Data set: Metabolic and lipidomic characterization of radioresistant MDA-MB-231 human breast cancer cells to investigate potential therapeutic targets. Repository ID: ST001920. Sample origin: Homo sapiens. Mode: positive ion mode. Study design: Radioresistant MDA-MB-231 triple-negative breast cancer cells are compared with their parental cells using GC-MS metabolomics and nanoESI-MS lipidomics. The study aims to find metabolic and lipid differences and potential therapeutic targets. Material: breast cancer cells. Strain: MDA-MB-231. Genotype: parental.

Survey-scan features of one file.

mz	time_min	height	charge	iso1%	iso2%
785.5	0.01	3.7e4	-	-	-
506.7	0.02	1.1e5	-	-	-
804.0	0.04	5.4e4	-	-	-
720.4	0.04	3.9e4	-	-	-
803.1	0.05	9.3e4	-	-	-
818.8	0.05	6.2e4	-	-	-
784.7	0.05	3.9e4	-	-	-
818.9	0.05	5.7e4	-	-	-
1011.3	0.05	1.2e5	-	-	-
562.9	0.05	4.5e4	1	43	-
761.3	0.05	5.5e4	-	-	-
1010.8	0.07	6.4e4	-	-	-
819.2	0.07	6.1e4	-	-	-
801.1	0.07	5.7e4	-	-	-
594.8	0.07	4.2e4	-	-	-
1012.5	0.07	7.6e4	-	-	-
760.6	0.09	8.8e4	-	-	-
1010.3	0.10	4.1e4	-	-	-
801.3	0.10	4.1e4	-	-	-
608.7	0.11	3.7e4	-	-	-
800.6	0.11	5.2e4	-	-	-
802.5	0.11	6.4e4	-	-	-
800.3	0.11	4.7e4	-	-	-
804.5	0.11	4.2e4	-	-	-
786.6	0.11	1.1e5	-	-	-
507.6	0.12	5.2e4	-	-	-
758.6	0.12	4.0e4	-	-	-
786.0	0.12	5.5e4	-	-	-
800.9	0.12	5.9e4	-	-	-
785.2	0.12	4.8e4	-	-	-
784.7	0.12	3.6e4	-	-	-
1011.3	0.12	1.1e5	-	-	-
802.0	0.12	5.2e4	-	-	-
506.6	0.13	1.2e5	1	40	-
594.8	0.13	4.7e4	-	-	-
804.2	0.13	6.1e4	1	45	22
788.0	0.14	7.6e4	-	-	-
761.3	0.14	5.3e4	-	-	-
785.4	0.14	4.2e4	-	-	-
506.6	0.15	1.2e5	-	-	-
